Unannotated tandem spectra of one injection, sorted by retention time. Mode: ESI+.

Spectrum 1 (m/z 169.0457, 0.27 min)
95.058/1.00
116.083/0.62
125.085/0.64
128.020/0.44
147.112/0.62
151.086/0.46
151.946/0.41
151.993/0.62
169.049/0.44

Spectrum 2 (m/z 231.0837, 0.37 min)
84.080/0.05
85.032/0.05
98.058/0.05
117.020/0.05
129.075/0.04
132.110/0.06
137.063/0.06
142.046/0.05
143.083/0.08
150.053/0.05
166.090/0.04
168.116/0.04
182.078/0.05
185.103/0.05
187.062/0.05
207.036/0.04
212.121/0.05
213.120/0.04
214.063/0.05
229.156/0.12
229.251/0.04
231.083/1.00

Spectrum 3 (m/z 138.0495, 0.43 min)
94.038/0.18
97.003/0.22
120.016/0.20
121.064/0.47
126.026/0.13
138.049/1.00

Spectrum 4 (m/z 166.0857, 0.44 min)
77.040/0.05
84.962/0.16
102.873/0.04
107.047/0.03
119.046/0.03
120.082/1.00
121.083/0.04
123.042/0.17
124.048/0.03
125.046/0.03
128.028/0.07
129.102/0.04
131.065/0.05
133.027/0.03
138.091/0.03
143.037/0.06
143.996/0.12
147.047/0.12
149.071/0.04
150.055/0.04
156.013/0.05
162.000/0.03

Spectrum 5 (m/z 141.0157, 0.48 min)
96.079/0.30
97.969/0.42
104.023/0.30
113.964/0.70
115.020/0.51
118.022/0.27
120.021/0.28
120.058/0.24
127.025/0.35
129.026/0.84
130.967/0.16
131.973/0.50
136.944/0.32
138.029/0.13
141.018/1.00

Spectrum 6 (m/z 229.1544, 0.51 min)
81.035/0.03
86.049/0.05
100.083/0.07
127.084/0.04
133.025/0.05
140.989/0.04
141.017/0.03
142.087/0.11
158.979/0.05
166.087/0.06
168.100/0.04
174.084/0.05
181.948/0.06
183.111/0.05
186.988/0.04
202.108/0.06
204.969/0.04
205.051/0.03
210.071/0.03
212.091/0.06
225.017/0.05
229.156/1.00

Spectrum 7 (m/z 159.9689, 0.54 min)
97.970/0.21
98.061/0.11
100.074/0.11
101.022/0.07
113.022/0.12
113.084/0.21
113.948/0.16
113.963/0.42
114.036/0.13
115.968/0.06
125.061/0.16
131.976/0.18
141.960/0.27
142.122/0.10
144.091/0.07
159.968/1.00

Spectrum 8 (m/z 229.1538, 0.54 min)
86.058/0.07
87.031/0.06
100.076/0.07
116.072/0.10
123.041/0.06
132.959/0.07
138.061/0.07
139.041/0.09
141.961/0.08
142.085/0.12
149.077/0.08
159.969/0.09
177.978/0.06
182.075/0.06
186.959/0.06
193.097/0.09
197.078/0.07
204.964/0.21
205.006/0.09
207.050/0.08
217.045/0.06
229.155/1.00

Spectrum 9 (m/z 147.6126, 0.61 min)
84.088/0.11
105.047/0.15
107.049/1.00
112.108/0.22
121.064/0.18
124.029/0.20
129.141/0.66
136.041/0.25
139.098/0.64

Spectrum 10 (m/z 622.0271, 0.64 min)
173.058/0.06
174.078/0.05
181.062/0.05
188.212/0.05
202.073/0.04
247.928/0.07
264.099/0.06
290.926/0.04
305.001/0.06
306.082/0.04
311.944/0.04
311.992/0.04
315.107/0.04
362.103/0.04
370.095/0.04
393.971/0.04
455.981/0.07
461.983/0.06
477.982/0.06
540.000/0.11
558.025/0.08
622.027/1.00

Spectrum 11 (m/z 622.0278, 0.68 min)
127.992/0.04
166.088/0.04
173.129/0.04
203.961/0.04
208.014/0.04
245.940/0.09
247.929/0.04
251.096/0.04
290.928/0.04
298.107/0.06
329.950/0.04
349.969/0.04
353.959/0.05
400.078/0.07
477.992/0.07
505.185/0.05
540.004/0.11
541.024/0.05
567.062/0.05
585.246/0.04
619.213/0.05
622.029/1.00

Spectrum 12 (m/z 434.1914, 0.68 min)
126.055/0.09
130.987/0.13
136.055/0.07
142.035/0.07
151.039/0.07
156.124/0.07
159.062/0.11
160.061/0.08
169.096/0.13
215.189/0.09
217.093/0.07
235.059/0.13
253.108/0.08
257.154/0.08
323.153/0.09
331.143/0.08
337.122/0.12
367.454/0.07
382.817/0.08
398.133/0.08
432.218/0.08
434.185/1.00

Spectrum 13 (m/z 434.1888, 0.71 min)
136.082/0.05
145.079/0.05
151.092/0.07
169.096/0.18
173.097/0.08
175.068/0.06
192.047/0.06
201.076/0.13
286.856/0.06
287.108/0.06
306.086/0.05
334.068/0.06
335.107/0.05
343.131/0.06
391.166/0.05
392.152/0.05
392.185/0.16
393.177/0.07
417.155/0.06
432.154/0.09
432.215/0.07
434.191/1.00

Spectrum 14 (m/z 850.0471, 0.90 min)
119.086/0.05
153.992/0.05
236.960/0.13
264.062/0.05
285.058/0.05
294.039/0.05
313.052/0.07
320.929/0.05
336.929/0.04
367.120/0.05
378.160/0.05
382.261/0.06
445.082/0.06
490.969/0.07
524.303/0.04
574.917/0.05
584.395/0.05
599.023/0.05
717.316/0.08
807.998/1.00
809.000/0.13
850.053/0.28

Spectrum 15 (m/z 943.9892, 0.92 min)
193.072/0.09
195.076/0.10
324.070/0.09
329.113/0.15
360.085/0.09
425.680/0.13
428.761/0.14
450.108/0.09
451.489/0.10
508.010/0.12
539.547/0.09
540.927/0.11
578.010/0.08
582.892/0.12
584.433/0.09
630.073/0.10
659.478/0.10
683.569/0.10
801.027/0.11
801.427/0.10
812.212/0.10
943.990/1.00

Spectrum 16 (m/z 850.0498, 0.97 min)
167.940/0.09
245.937/0.11
257.940/0.09
266.086/0.10
304.125/0.11
338.016/0.11
410.031/0.15
414.974/0.10
451.966/0.13
459.448/0.10
560.532/0.09
593.500/0.12
606.526/0.09
610.927/0.09
632.173/0.09
635.965/0.09
676.944/0.11
715.049/0.10
808.002/1.00
808.239/0.11
809.003/0.26
850.046/0.36

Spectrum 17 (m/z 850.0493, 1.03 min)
78.877/0.09
219.046/0.11
316.956/0.10
391.940/0.12
396.176/0.09
431.937/0.11
471.959/0.09
475.949/0.09
482.883/0.09
496.068/0.11
532.024/0.08
543.947/0.17
563.969/0.10
661.974/0.11
665.880/0.10
675.981/0.27
695.969/0.10
807.912/0.09
807.998/1.00
809.016/0.22
810.385/0.11
850.050/0.38

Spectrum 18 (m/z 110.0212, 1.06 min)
78.001/0.24
86.884/0.14
86.985/0.41
87.005/1.00
87.031/0.19
87.081/0.14
95.011/0.24
96.011/0.93
97.009/0.26
99.014/0.97
100.101/0.33
105.016/0.18

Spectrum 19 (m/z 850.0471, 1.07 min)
200.085/0.06
205.998/0.06
242.096/0.06
274.115/0.06
329.959/0.08
356.105/0.09
361.954/0.07
416.038/0.06
423.031/0.06
451.948/0.08
485.952/0.06
543.958/0.07
563.964/0.08
564.000/0.10
626.650/0.12
634.997/0.08
674.911/0.07
675.972/0.18
808.000/1.00
809.006/0.17
810.018/0.07
850.038/0.20

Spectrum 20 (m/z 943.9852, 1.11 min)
132.080/0.09
163.031/0.08
232.082/0.08
250.935/0.09
261.996/0.08
327.107/0.07
365.187/0.07
366.044/0.07
389.996/0.07
408.463/0.09
451.989/0.07
495.081/0.11
498.493/0.08
529.113/0.08
597.168/0.09
624.542/0.11
671.428/0.10
684.857/0.07
710.496/0.10
766.989/0.08
809.605/0.11
943.995/1.00

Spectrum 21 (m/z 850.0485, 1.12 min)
247.006/0.06
266.998/0.07
348.974/0.06
359.948/0.08
364.114/0.05
368.078/0.05
420.214/0.07
424.460/0.05
486.079/0.08
507.027/0.07
563.981/0.08
592.351/0.07
663.390/0.07
675.961/0.12
768.969/0.06
780.379/0.07
807.857/0.08
807.903/0.07
808.008/1.00
809.007/0.23
831.175/0.06
850.048/0.38

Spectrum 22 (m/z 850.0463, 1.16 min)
154.999/0.04
282.053/0.04
303.019/0.05
315.956/0.06
411.966/0.05
412.934/0.05
444.837/0.06
475.407/0.07
532.974/0.05
538.447/0.05
549.547/0.04
581.005/0.05
603.413/0.11
625.968/0.04
675.991/0.17
708.681/0.07
737.496/0.05
796.499/0.05
802.077/0.05
807.998/1.00
809.010/0.24
850.047/0.27

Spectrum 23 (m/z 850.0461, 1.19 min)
159.095/0.12
254.972/0.09
263.026/0.07
274.985/0.08
299.931/0.09
321.053/0.13
444.930/0.07
463.372/0.09
511.199/0.08
511.842/0.10
547.477/0.09
548.159/0.07
579.300/0.11
630.018/0.07
675.976/0.09
693.972/0.12
697.385/0.09
717.144/0.07
731.455/0.07
808.003/1.00
808.988/0.30
850.052/0.29

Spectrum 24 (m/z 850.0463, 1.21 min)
245.935/0.10
319.948/0.09
385.131/0.09
404.956/0.11
410.045/0.09
453.096/0.11
475.473/0.09
525.185/0.09
583.391/0.09
583.974/0.12
594.237/0.09
622.472/0.13
675.977/0.17
692.706/0.11
729.769/0.09
746.574/0.09
807.773/0.10
807.994/1.00
808.989/0.26
809.029/0.15
848.349/0.09
850.049/0.62

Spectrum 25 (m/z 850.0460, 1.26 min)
205.115/0.07
210.923/0.08
236.964/0.09
298.079/0.07
314.004/0.09
357.043/0.07
433.956/0.07
466.695/0.08
471.970/0.07
491.964/0.08
492.100/0.06
510.514/0.07
522.922/0.06
569.957/0.09
589.241/0.07
600.656/0.07
655.995/0.09
667.961/0.07
796.376/0.07
807.994/1.00
824.584/0.09
850.043/0.50

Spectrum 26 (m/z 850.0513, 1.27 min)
212.905/0.05
268.917/0.08
339.013/0.05
344.186/0.05
401.165/0.06
447.833/0.05
458.156/0.05
501.016/0.05
519.851/0.06
543.138/0.06
543.958/0.08
551.686/0.10
583.970/0.08
594.987/0.08
643.027/0.07
662.647/0.06
682.093/0.08
807.919/0.07
807.997/1.00
808.943/0.06
809.011/0.15
822.987/0.06

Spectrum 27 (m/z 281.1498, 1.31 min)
118.083/0.37
121.084/0.48
127.001/0.59
129.056/0.40
136.077/1.00
171.136/0.43
176.079/0.63
183.060/0.70
214.037/0.44
234.103/0.41
235.031/0.48
235.895/0.43
236.130/0.46
238.800/0.35
242.030/0.44
245.226/0.40
260.069/0.38
261.100/0.41
263.221/0.59
263.244/0.73
276.011/0.68
279.139/0.40

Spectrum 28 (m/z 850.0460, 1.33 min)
212.923/0.08
247.930/0.12
257.954/0.08
299.921/0.08
339.922/0.11
365.089/0.09
365.341/0.09
429.946/0.12
451.893/0.10
504.206/0.09
515.067/0.10
527.067/0.10
563.962/0.09
586.085/0.08
655.957/0.10
675.958/0.09
676.602/0.09
694.004/0.12
704.068/0.08
807.998/1.00
809.011/0.12
850.035/0.44

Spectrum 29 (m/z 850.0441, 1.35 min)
191.054/0.09
212.099/0.08
241.061/0.10
245.933/0.19
317.944/0.10
384.208/0.10
502.964/0.11
567.605/0.09
594.995/0.10
598.010/0.10
604.533/0.10
615.614/0.15
619.135/0.10
624.620/0.15
645.156/0.13
661.300/0.14
675.971/0.12
714.235/0.14
807.398/0.09
807.997/1.00
808.990/0.12
850.047/0.51

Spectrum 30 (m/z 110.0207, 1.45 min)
87.006/1.00
95.012/0.23
96.009/0.92
99.016/0.20
105.015/0.38

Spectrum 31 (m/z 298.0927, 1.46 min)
93.056/0.30
100.077/0.27
133.028/0.17
154.083/0.27
179.037/0.17
181.096/0.17
188.070/0.15
190.054/0.19
192.028/0.88
210.116/0.15
234.047/0.16
235.139/0.18
248.057/0.18
261.278/0.18
271.015/0.18
271.142/0.21
278.072/0.18
282.137/0.18
290.105/0.20
296.107/0.28
296.166/0.25
298.093/1.00

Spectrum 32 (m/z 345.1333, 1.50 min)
84.081/0.24
112.066/0.11
116.031/0.10
128.858/0.10
136.041/0.10
143.081/0.10
144.081/0.10
171.073/0.10
194.057/0.14
210.058/0.11
212.077/0.10
214.149/0.11
217.078/0.11
236.099/0.12
258.050/0.11
282.137/0.17
302.117/0.23
308.195/0.11
327.127/0.28
343.117/0.13
343.165/0.30
345.129/1.00

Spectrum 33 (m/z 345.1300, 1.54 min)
150.075/0.11
151.056/0.13
173.106/0.10
182.089/0.10
183.105/0.13
197.092/0.10
217.085/0.16
223.104/0.11
228.132/0.13
229.093/0.13
231.097/0.15
261.109/0.11
278.135/0.14
284.139/0.15
293.058/0.11
302.116/0.14
317.132/0.10
324.993/0.10
327.123/0.12
336.671/0.11
343.194/0.22
345.130/1.00

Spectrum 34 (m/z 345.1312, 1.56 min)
79.056/0.04
132.045/0.04
136.077/0.10
188.114/0.03
211.113/0.03
211.143/0.03
213.839/0.04
217.081/0.03
231.073/0.04
233.059/0.03
259.113/0.06
284.115/0.08
295.154/0.03
298.093/0.04
302.123/0.09
315.079/0.03
326.117/0.04
326.169/0.04
343.124/0.07
343.149/0.09
343.191/0.19
345.131/1.00

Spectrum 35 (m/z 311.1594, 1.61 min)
117.055/0.14
120.080/0.21
121.088/0.14
136.079/0.17
140.072/0.16
141.130/0.16
156.081/0.14
178.090/0.13
196.107/0.22
244.155/0.13
255.108/0.12
268.205/0.16
269.147/0.14
275.098/0.12
287.085/0.13
287.148/0.21
291.065/0.13
295.147/0.12
309.084/0.14
309.153/0.23
309.178/0.23
311.162/1.00

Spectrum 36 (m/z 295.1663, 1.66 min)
129.064/0.15
133.078/0.16
155.095/0.16
162.054/0.23
165.052/0.20
175.114/0.17
182.084/0.17
195.112/0.30
208.074/0.22
209.080/0.17
224.749/0.16
231.143/0.17
232.080/0.24
243.062/0.17
253.126/0.18
260.089/0.30
271.101/0.19
276.098/0.22
276.132/0.32
277.072/0.21
287.157/0.24
295.163/1.00

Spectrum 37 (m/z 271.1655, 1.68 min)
89.039/0.05
124.042/0.05
126.092/0.08
130.049/0.05
131.049/0.05
131.086/0.05
135.016/0.05
136.078/0.12
144.102/0.08
145.101/0.05
150.086/0.06
155.075/0.05
171.116/0.05
179.027/0.05
182.056/0.06
206.078/0.05
207.083/0.06
211.085/0.05
223.059/0.06
248.130/0.05
262.108/0.05
271.167/1.00

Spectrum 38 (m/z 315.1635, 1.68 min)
86.096/0.34
110.070/0.30
114.066/0.94
115.074/0.54
116.069/0.55
118.090/0.41
130.065/0.39
149.060/1.00
166.061/0.42
171.112/0.34
173.132/0.49
185.096/0.38
190.135/0.34
197.126/0.46
199.144/0.43
215.137/0.94
239.060/0.30
239.131/0.33
256.139/0.44
281.091/0.41
285.133/0.59
297.132/0.36

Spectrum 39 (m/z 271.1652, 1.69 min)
83.089/0.04
86.098/0.03
109.041/0.04
109.074/0.04
113.061/0.03
114.066/0.04
131.050/0.03
131.080/0.04
136.075/0.06
143.121/0.06
160.076/0.04
207.102/0.04
214.110/0.03
225.123/0.04
226.095/0.04
229.056/0.04
237.948/0.04
239.046/0.04
252.119/0.04
258.064/0.05
263.124/0.05
271.165/1.00

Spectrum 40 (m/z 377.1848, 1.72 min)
86.097/0.15
99.059/0.17
130.065/0.15
143.068/0.15
144.079/0.34
146.056/0.16
159.073/0.14
164.078/0.18
169.074/0.19
171.091/0.45
188.072/0.41
205.098/0.44
215.081/0.50
309.058/0.19
348.659/0.16
358.163/0.21
360.097/0.18
360.154/1.00
361.160/0.18
375.155/0.25
375.187/0.34
377.180/0.32

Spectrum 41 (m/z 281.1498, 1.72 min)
86.035/0.13
90.054/0.11
96.043/0.12
112.120/0.13
113.065/0.13
116.074/0.21
130.088/0.15
136.096/0.12
147.090/0.33
172.092/0.19
178.142/0.14
184.114/0.11
188.072/0.18
207.148/0.12
217.032/0.15
248.132/0.13
248.829/0.14
249.047/0.13
263.108/0.12
268.070/0.16
279.099/0.22
281.150/1.00

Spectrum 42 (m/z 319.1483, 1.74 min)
96.071/0.11
136.079/0.24
162.054/0.18
165.110/0.09
202.098/0.11
211.082/0.13
231.073/0.11
233.131/0.14
240.096/0.10
254.031/0.10
258.088/0.12
259.118/0.31
276.209/0.10
277.127/0.38
278.136/0.25
286.135/0.11
299.106/0.10
301.121/0.14
302.125/0.37
317.118/0.11
317.158/0.23
319.146/1.00

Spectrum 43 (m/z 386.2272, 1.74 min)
86.096/0.03
123.046/0.03
156.077/0.08
162.057/0.04
173.091/0.04
190.049/0.03
195.113/0.03
208.063/0.04
285.156/0.03
327.155/0.05
328.129/0.03
339.156/0.04
340.225/0.08
341.220/0.04
368.150/0.04
369.164/0.03
376.709/0.04
381.057/0.03
384.161/0.06
384.206/0.19
384.684/0.04
386.230/1.00

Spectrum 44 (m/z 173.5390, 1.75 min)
85.105/0.08
101.012/0.12
113.964/0.18
126.093/0.07
131.975/0.19
134.105/0.10
137.954/0.07
145.061/0.07
147.014/0.37
148.039/0.60
149.037/0.08
150.016/0.29
151.992/0.10
156.101/0.24
157.100/0.09
158.124/0.08
161.011/1.00
161.049/0.11
162.029/0.14
162.055/0.17
170.016/0.42
171.000/0.08

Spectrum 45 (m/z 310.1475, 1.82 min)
116.072/0.02
120.081/0.01
146.029/0.26
147.030/0.02
148.018/0.02
175.122/0.03
177.054/0.02
187.150/0.01
188.127/0.01
192.090/0.01
195.079/0.02
211.138/0.01
245.082/0.03
264.093/0.02
273.080/0.02
274.091/0.01
279.689/0.02
282.840/0.02
290.104/0.02
308.127/0.02
308.167/0.05
310.147/1.00

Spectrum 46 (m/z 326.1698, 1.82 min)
86.099/0.14
96.118/0.15
136.076/0.14
149.079/0.17
152.032/0.17
178.084/0.14
188.068/0.19
195.062/0.21
211.070/0.15
213.124/0.13
240.114/0.18
266.163/0.23
280.168/0.77
281.159/0.19
282.186/0.14
288.201/0.14
293.115/0.14
316.095/0.20
316.175/0.14
324.186/0.37
324.215/0.73
326.168/1.00

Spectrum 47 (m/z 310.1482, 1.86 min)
85.029/0.73
86.063/0.56
86.094/1.00
120.082/0.79
121.030/0.71
129.103/0.70
131.085/0.58
136.073/0.65
146.023/1.00
147.112/0.61
149.061/0.61
166.083/0.71
192.064/0.99
210.150/0.49
211.107/0.57
215.135/0.48
263.071/0.65
291.109/0.75
295.174/0.68
300.147/0.60
308.130/0.64
308.184/0.94

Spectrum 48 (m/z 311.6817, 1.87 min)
85.028/0.66
116.031/0.11
120.080/0.42
121.061/0.16
130.087/0.17
131.079/0.18
147.115/0.23
149.062/0.23
159.077/0.22
167.114/0.12
170.123/0.12
179.063/0.14
188.070/0.16
193.098/0.15
231.111/0.18
234.115/0.11
243.046/0.14
260.203/0.22
282.084/0.13
292.133/0.13
310.161/1.00
311.682/0.24

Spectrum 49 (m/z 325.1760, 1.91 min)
86.098/0.12
110.071/0.08
113.040/0.04
140.070/0.08
185.140/0.06
207.114/0.07
215.139/0.07
217.043/0.06
225.125/0.07
229.153/0.05
236.150/0.05
262.156/0.05
270.087/0.05
274.097/0.05
296.217/0.04
306.081/0.05
307.156/0.05
307.183/0.05
323.117/0.08
323.160/0.05
323.196/0.05
325.174/1.00

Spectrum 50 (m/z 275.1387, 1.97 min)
86.095/0.17
126.049/0.12
129.102/0.08
165.067/0.10
182.039/0.08
197.023/0.08
202.106/0.09
209.006/0.11
210.031/0.12
211.131/0.12
212.145/0.08
219.142/0.09
224.147/0.15
238.120/0.16
244.062/0.11
245.090/0.13
245.136/0.13
249.092/0.11
265.093/0.10
271.141/0.09
273.133/0.12
275.141/1.00

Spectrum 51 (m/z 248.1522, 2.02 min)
84.079/0.04
112.113/0.09
113.071/0.03
119.049/0.07
120.059/0.03
129.140/0.05
131.049/0.04
155.117/0.26
179.087/0.03
190.102/0.03
210.069/0.03
212.179/0.04
218.139/0.04
225.090/0.57
226.060/0.02
226.095/0.14
227.149/0.10
229.204/0.27
230.207/0.04
239.108/0.03
240.142/0.05
248.152/1.00

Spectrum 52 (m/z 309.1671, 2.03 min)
81.071/0.07
114.055/0.06
123.082/0.10
178.006/0.06
183.145/0.06
188.073/0.08
200.991/0.06
201.059/0.13
206.084/0.06
207.078/0.12
236.134/0.07
241.142/0.06
251.025/0.06
274.043/0.11
282.039/0.09
287.138/0.08
291.079/0.07
291.144/0.09
291.884/0.07
293.128/0.06
307.173/0.10
309.168/1.00

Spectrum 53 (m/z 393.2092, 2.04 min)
86.099/0.05
110.069/0.04
116.071/0.04
119.050/0.03
128.109/0.04
133.077/0.03
137.077/0.03
192.066/0.03
208.069/0.04
214.115/0.04
216.094/0.04
217.081/0.04
247.132/0.04
259.104/0.03
264.066/0.04
279.137/0.07
348.194/0.03
349.694/0.04
373.114/0.04
391.185/0.11
391.219/0.06
393.209/1.00

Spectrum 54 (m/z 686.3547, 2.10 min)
121.890/0.14
177.051/0.15
197.049/0.11
213.123/0.65
259.090/0.13
279.116/0.12
285.105/0.14
287.063/0.11
303.140/0.12
394.221/0.12
411.128/0.12
439.214/0.12
458.138/0.15
473.771/0.11
495.297/1.00
496.298/0.30
587.216/0.12
594.729/0.13
683.201/0.15
683.323/0.17
683.365/0.11
684.266/0.15

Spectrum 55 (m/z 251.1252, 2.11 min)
133.101/0.05
135.046/0.05
137.048/0.07
151.037/0.06
158.082/0.05
171.057/0.05
176.105/0.04
177.038/0.05
179.002/0.05
185.134/0.04
191.080/0.04
193.065/0.05
193.120/0.05
195.032/0.08
199.123/0.06
222.032/0.04
223.037/0.05
233.112/0.06
235.045/0.06
241.031/0.10
243.764/0.07
251.127/1.00

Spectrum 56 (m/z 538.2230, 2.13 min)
203.000/0.07
206.122/0.13
219.065/0.07
221.105/0.07
221.127/0.10
222.112/0.16
223.115/0.07
277.189/0.16
294.214/0.20
310.210/0.19
428.185/0.07
451.489/0.08
458.264/1.00
459.264/0.31
460.267/0.11
461.081/0.08
498.495/0.09
520.148/0.08
523.286/0.07
535.247/0.09
536.227/0.08
538.216/0.59

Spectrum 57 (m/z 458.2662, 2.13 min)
96.044/0.08
123.047/0.08
129.097/0.06
133.100/0.06
169.841/0.05
193.122/0.07
205.138/0.10
206.119/0.38
207.121/0.06
222.113/0.10
250.178/0.05
260.109/0.07
276.209/0.12
288.116/0.08
293.188/0.07
320.676/0.05
369.067/0.05
394.138/0.06
436.053/0.06
456.186/0.07
456.217/0.08
458.261/1.00

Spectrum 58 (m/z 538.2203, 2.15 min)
163.038/0.14
206.117/0.17
222.116/0.37
277.192/0.18
278.194/0.14
294.214/0.19
358.134/0.14
440.692/0.13
441.236/0.26
458.270/0.63
459.258/0.24
498.492/0.41
507.495/0.20
507.710/0.16
508.507/0.13
510.008/0.25
521.529/0.14
535.150/0.18
535.247/0.13
536.167/0.14
536.231/0.15
538.217/1.00

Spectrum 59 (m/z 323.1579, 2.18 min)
84.082/0.05
111.044/0.05
119.083/0.05
121.070/0.05
124.076/1.00
131.075/0.07
136.074/0.08
137.058/0.06
157.076/0.05
165.062/0.07
190.051/0.05
206.988/0.05
208.063/0.07
239.045/0.05
279.132/0.05
281.047/0.12
306.086/0.05
306.132/0.07
307.152/0.06
308.133/0.06
311.042/0.06
323.156/0.26

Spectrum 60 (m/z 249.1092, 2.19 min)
82.061/0.12
83.083/0.10
86.099/0.20
110.072/0.10
155.067/0.12
161.007/0.10
165.058/0.11
179.096/0.10
186.087/0.11
187.040/0.11
198.075/0.11
208.117/0.13
211.149/0.24
218.046/0.12
225.051/0.24
225.091/0.18
226.087/0.11
231.090/0.10
233.953/0.11
238.060/0.12
238.954/0.12
249.109/1.00

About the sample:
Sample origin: Mus musculus
Instrument: maXis
Material: feces
Project: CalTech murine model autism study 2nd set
